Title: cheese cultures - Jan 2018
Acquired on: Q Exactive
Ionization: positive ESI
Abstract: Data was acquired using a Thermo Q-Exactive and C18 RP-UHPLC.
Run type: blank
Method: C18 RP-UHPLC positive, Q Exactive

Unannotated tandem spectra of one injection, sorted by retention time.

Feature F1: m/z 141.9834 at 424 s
79.0180 100
88.0231 45
70.0128 21
118.9673 10
56.9652 8

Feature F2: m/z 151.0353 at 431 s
88.0042 100
89.0019 88
97.0095 56
71.9521 45
98.0072 44
111.9682 34
111.0201 34
70.9581 33
112.0178 25
115.9640 25
100.0141 24
71.9405 23
112.9666 21
70.9420 21
117.9594 18
111.9842 17
101.0110 17
88.9684 15
129.9790 15
133.9744 12
138.9800 10
130.9771 8
78.9991 8
135.9703 7
110.0711 7
140.9756 7
124.0870 7
111.0666 6
90.0006 6
88.9522 5
136.0866 5
79.9967 4
129.9949 4
116.9719 4
130.9884 4
125.0820 4

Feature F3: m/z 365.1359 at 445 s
365.1357 100
323.1821 20
224.9393 11
206.9285 8
324.1869 7
211.0574 4
282.9037 2
53.0205 1

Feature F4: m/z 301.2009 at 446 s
129.0544 100
237.9083 44
83.0493 19
255.8824 18
143.0696 16
236.9204 10
241.1804 8
71.0857 8
84.9596 8
255.9201 7
278.8977 7
111.0442 6
162.9201 6
218.9113 5
254.9335 5
57.0706 4

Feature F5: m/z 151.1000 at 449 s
88.0042 100
97.0095 59
111.0201 43
115.9639 24
133.9745 13
138.9799 10
87.0041 10
110.0712 9
128.0190 8
151.0977 7
134.0709 6
78.9989 6
109.0757 5
124.0869 4
100.0243 4
113.9636 4
69.0450 4
116.9716 4

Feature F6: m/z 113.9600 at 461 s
71.0294 100
80.0345 23
72.9374 14
90.9477 6
100.0244 5
62.0241 5
59.0608 5
94.0451 5
90.0007 3
91.0009 3

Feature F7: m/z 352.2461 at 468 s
311.2547 100
81.0187 70
194.1155 62
312.2569 11
180.0990 10
306.9042 8
83.0855 8
211.0620 8
280.2772 6
119.9544 5

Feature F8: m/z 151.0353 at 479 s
88.0042 100
89.0019 67
97.0095 45
111.0201 41
98.0072 35
112.0178 31
115.9640 24
100.0142 19
117.9594 15
133.9746 14
101.0112 14
138.9799 9
135.9701 9
71.9405 8
111.9683 8
112.9667 7
90.0006 7
140.9754 7
70.9581 6
71.9521 5
78.9988 5
79.9965 5
70.9420 5
99.0059 4
110.0712 4
129.9788 3
130.9772 3
111.9844 3
111.0664 3

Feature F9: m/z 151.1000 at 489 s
88.0042 100
97.0095 48
111.0201 43
115.9640 23
133.9745 14
138.9799 10
87.0041 7
110.0713 6
78.9989 6
151.0977 4
134.0708 3
109.0760 3
113.9636 3
124.0868 3

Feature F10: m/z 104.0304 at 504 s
58.0656 100
62.9293 7
60.9580 5
55.0184 3

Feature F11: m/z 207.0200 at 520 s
115.9639 100
133.9745 33
184.0013 12
156.9906 10
165.9908 8
84.9597 4
116.9724 4

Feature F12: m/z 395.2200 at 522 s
331.1774 100
189.0055 76
174.9898 71
173.0107 62
177.0054 49
349.1886 46
116.9718 45
158.9947 39
313.1675 35
145.0156 30
203.0211 25
116.9844 24
187.0259 22
130.9999 21
170.9948 20
115.9641 18
191.0211 17
354.1940 14
199.0259 14
209.0829 13
213.0421 9
185.0104 9
217.0363 9
142.9996 8
195.0679 8
181.0517 8
140.0004 8
167.0370 7
367.1998 7
332.1812 7
158.0113 6
157.0159 6
156.9796 5
331.8278 5
314.0509 4
95.0856 4

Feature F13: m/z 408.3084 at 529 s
81.0186 100
250.1775 77
94.0264 43
57.0703 24
236.1614 22
156.1384 20
266.1729 17
192.1356 13
108.0418 8
248.1615 8
164.1044 8
178.1200 7
150.0893 7
206.1517 6
136.0725 5
122.0577 5
220.1672 4
113.0084 4
179.0291 4
87.9081 3

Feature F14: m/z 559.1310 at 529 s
559.1312 100
516.2129 6
428.9182 5
450.6564 5

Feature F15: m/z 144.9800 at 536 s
121.9661 100
62.9294 19
103.9555 11
144.9821 11
120.9648 3

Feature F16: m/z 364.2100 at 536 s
265.0970 100
364.2154 18
80.9481 10
266.1010 10
57.0704 9
253.0968 5
252.0884 4

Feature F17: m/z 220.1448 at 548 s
156.9695 100
155.9334 45
138.9587 31
137.9227 20
113.9637 18
179.9855 18
220.1452 11
178.9493 9
131.9742 8
155.9743 7
72.9374 7
174.9802 6
90.9477 4

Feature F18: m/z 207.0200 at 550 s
115.9640 100
133.9745 34
184.0014 12
156.9905 10
165.9908 8
116.9724 4

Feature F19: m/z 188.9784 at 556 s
148.0867 100
172.0867 82
120.9648 25
118.9492 25
136.9600 22
107.0602 21
147.0919 17
119.9572 16
173.0830 16
149.0709 14
123.9646 14
149.0824 14
147.0529 13
108.0553 11
122.9644 9
145.9813 9
137.9675 5
121.0764 5
161.1076 5
80.9481 4
90.0175 4
165.9618 4
121.9726 4
162.1025 4
149.0942 3
143.9809 3
88.0214 3
78.9309 3

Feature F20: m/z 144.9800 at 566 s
121.9660 100
62.9294 18
103.9554 12
144.9820 12

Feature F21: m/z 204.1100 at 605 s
113.9636 100
204.1124 57
131.9742 45
163.0977 36
162.1023 21
154.9904 20
187.0984 17
163.0862 9
186.1025 9
146.0715 8
122.0713 8
121.0758 7
164.0822 7
162.9965 5
62.9817 5
155.9273 4
83.0598 4
64.9779 4
153.1193 4
72.9372 3

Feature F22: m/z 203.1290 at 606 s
203.1309 100
162.1026 45
187.0980 24
186.1027 20
163.0976 19
162.0657 10
122.0714 9
121.0764 9
162.0910 8
146.0717 7
163.0743 5
111.9689 4

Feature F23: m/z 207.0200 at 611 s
115.9640 100
133.9745 31
184.0014 12
156.9906 10
165.9908 7
165.1132 4
116.9725 4

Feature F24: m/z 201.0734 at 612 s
90.9766 100
201.0739 57
117.9594 35
159.1578 16
160.0868 13
74.0965 13
115.9640 12
182.1174 9
158.9863 9
161.0939 8
75.0999 8
137.9672 7
135.9710 6
51.9373 5

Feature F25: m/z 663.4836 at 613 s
57.0703 100
495.2641 41
663.4791 26
383.1418 20
439.2027 19
497.3867 16
551.3273 11
636.1171 6
327.0799 6
448.2240 6
69.0444 5
149.8594 5
130.0509 4
99.1167 4

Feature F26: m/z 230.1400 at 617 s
230.1418 100
189.1137 18
165.9626 14
118.9492 14
148.0867 8
149.0813 6
190.0973 6
188.1180 5
188.9783 5
136.9598 4
190.1360 4
190.1207 4
159.0871 3
50.9729 3

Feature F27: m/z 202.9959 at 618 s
162.1031 100
186.1028 80
121.0763 42
161.0821 26
161.1065 24
90.9771 22
163.0867 20
75.1055 15
55.0516 13

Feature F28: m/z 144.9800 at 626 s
121.9660 100
62.9294 18
144.9820 13
103.9554 12

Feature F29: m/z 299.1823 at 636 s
299.1821 100
90.9765 12
253.1775 8
162.9978 4
86.9425 2
184.9829 2
160.0325 2

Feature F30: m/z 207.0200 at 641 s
115.9640 100
133.9745 35
184.0014 14
156.9906 11
165.9910 7
165.1134 6
116.9728 4

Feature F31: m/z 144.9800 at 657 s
121.9660 100
62.9294 17
144.9820 13
103.9554 11

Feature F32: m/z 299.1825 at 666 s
299.1826 100
162.9981 13
253.1767 8
90.9770 5
200.9726 2
64.9777 2

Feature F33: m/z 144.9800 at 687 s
121.9660 100
62.9294 18
144.9820 13
103.9555 12

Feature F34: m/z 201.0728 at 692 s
90.9766 100
201.0732 43
117.9594 10
159.1576 9
64.9777 9
74.0965 7
160.0857 5
135.9699 4
101.1128 4

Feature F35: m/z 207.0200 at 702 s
115.9640 100
133.9745 31
184.0014 13
156.9907 9
165.9908 8
116.9725 4
165.1136 3

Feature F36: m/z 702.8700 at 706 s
226.9514 100
90.9766 71
158.9640 68
362.9275 9
294.9394 6

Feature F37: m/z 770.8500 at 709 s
226.9515 100
90.9766 49
158.9641 48
362.9281 14
654.4857 4
158.8565 4
647.7520 4
598.3949 4
124.9421 3
153.9470 3
153.0131 3

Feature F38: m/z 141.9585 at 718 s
79.0179 100
70.0128 29
88.0231 29
56.9652 9
118.9672 6

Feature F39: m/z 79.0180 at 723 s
79.0214 100
63.9981 76
61.0110 25
56.9652 17
62.0188 8
67.5102 3
62.9902 3

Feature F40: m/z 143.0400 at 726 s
79.0180 100
88.0232 39
120.0235 30
70.0128 24
84.9597 10
56.9652 10
97.0076 6
60.9581 3

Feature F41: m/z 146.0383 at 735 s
122.0192 100
123.9644 16
128.9507 14
121.9661 11
97.0076 9
124.0149 6
123.0229 5
88.9685 3
55.9348 3

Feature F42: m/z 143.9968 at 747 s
84.9598 100
122.0192 79
120.0235 58
102.9702 20
97.0075 17
79.0180 10
121.9660 9
120.9808 7
88.0231 5
102.0129 4
78.9972 4
56.9652 3

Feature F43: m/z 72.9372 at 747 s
55.0547 100
72.9373 78
57.0576 22
55.9348 13
53.0391 4
